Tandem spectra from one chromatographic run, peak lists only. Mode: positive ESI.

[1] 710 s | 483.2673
strong (>30%): 121.0638 123.0448 137.0603 181.0880 193.0875 195.1032 209.0840 223.0997 235.1340 237.1154 481.2735
medium (5-30%): 177.0920 179.0719 197.0838 221.1205 277.1467 291.1647 351.1837

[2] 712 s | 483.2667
strong (>30%): 121.0655 123.0443 181.0864 193.0887 195.1037 209.0821 223.1006 235.1353 237.1153 283.1227 295.1603 481.2779
medium (5-30%): 137.0608 177.0947 179.0711 221.1185 267.1258 483.2645

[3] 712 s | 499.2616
strong (>30%): 123.0441 137.0601 158.9679 179.0717 181.0878 195.1032 197.0829 209.0819 235.1342 237.1152 255.1256
medium (5-30%): 90.9784 177.0923 193.0873 221.1194 226.9550 251.1317 499.2633

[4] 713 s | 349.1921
strong (>30%): 349.1912
medium (5-30%): 193.0883 293.1423
weak (<5%): 123.0434 179.0728 191.0713 221.0842 221.1219 223.0990 235.0997 237.1158 279.1248 289.1475 291.1278 291.1594 347.1790 347.2224 347.2561

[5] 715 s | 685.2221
strong (>30%): 685.2214
medium (5-30%): 123.0445 137.0614 181.0870 193.0874 195.1028 237.1157 255.1254 329.1598
weak (<5%): 183.0651 197.0841 209.0830 221.1206 223.0981 253.1078 267.1288 311.1535 385.1939

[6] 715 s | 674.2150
strong (>30%): 674.2155
medium (5-30%): 123.0440 181.0875 197.0810 255.1236 329.1593 671.6138
weak (<5%): 137.0599 183.0652 209.0812 211.0984 223.0983 237.1169 295.1558 311.1530 313.1667 369.1968 671.5731

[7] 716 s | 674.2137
strong (>30%): 674.2140
medium (5-30%): 123.0434 137.0587 181.0868 193.0853 197.0814 237.1127 329.1645
weak (<5%): 195.1037 209.0850 211.0962 253.1055 255.1266 313.1664 369.1961 671.3716 671.5977 672.6099

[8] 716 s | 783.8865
strong (>30%): 783.8873
medium (5-30%): 764.2051 764.5394 764.8728
weak (<5%): 123.0437 181.0864 195.1043 197.0829 329.1626 765.2076 765.5340 765.7698 765.8849 766.0218 766.2686 780.2219 780.5500 781.7269

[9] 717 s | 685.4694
strong (>30%): 685.4680
medium (5-30%): 123.0435 137.0584 181.0872 195.1027 197.0834 209.0810 237.1134 255.1257 329.1622 385.1912 683.6417
weak (<5%): 193.0862 253.1062 267.1234 309.1739 369.1933 674.2096

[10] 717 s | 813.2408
strong (>30%): 813.2381
weak (<5%): 123.0446 137.0599 195.1038 197.0803 209.0831 211.0982 226.9526 237.1132 251.1298 295.1573 764.2017 764.5374 764.8739 765.2065 809.5502 809.7932 811.7167

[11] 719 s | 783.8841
strong (>30%): 783.8850
weak (<5%): 123.0439 137.0582 195.1016 197.0822 237.1120 255.1263 764.2017 764.5391 764.8748 765.2094 765.5297 765.7681 766.0195 766.2650 780.5506 781.5406 781.7239

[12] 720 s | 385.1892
strong (>30%): 121.0633 123.0437 183.0654 197.0801 255.1241
medium (5-30%): 125.0230 137.0588 164.0812 165.0551 179.0706 179.1081 181.0852 195.1028 223.0971 237.1113 251.1274 383.1712 385.1883

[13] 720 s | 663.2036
strong (>30%): 663.2042
medium (5-30%): 123.0438 137.0590 181.0835 197.0806 255.1243 329.1604
weak (<5%): 179.0679 209.0837 211.0968 226.9519 237.1176 251.1284 267.1226 291.1241 313.1639 341.1598 661.5400

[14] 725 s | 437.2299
strong (>30%): 121.0639 123.0428 163.0751 193.0854 209.0801 221.1172 223.0948 237.1123 251.1300 267.1212 277.1456 435.2069 435.2384 435.2741
medium (5-30%): 137.0584 177.0909 179.0694 235.1334

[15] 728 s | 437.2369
strong (>30%): 437.2391
medium (5-30%): 123.0421 181.0839 193.0856 209.0788
weak (<5%): 137.0588 163.0742 179.0696 207.1015 211.0970 221.1166 223.0937 249.1108 251.1309 267.1215 279.1565 295.1549 435.2077

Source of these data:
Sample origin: Mus musculus
MS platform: maXis
Preparation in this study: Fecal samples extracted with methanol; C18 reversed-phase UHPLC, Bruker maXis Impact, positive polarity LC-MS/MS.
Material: feces
Method: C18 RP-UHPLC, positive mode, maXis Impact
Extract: methanol
Project: SEED Mouse Fecal
Keywords: mouse, fecal, SEED
Accession: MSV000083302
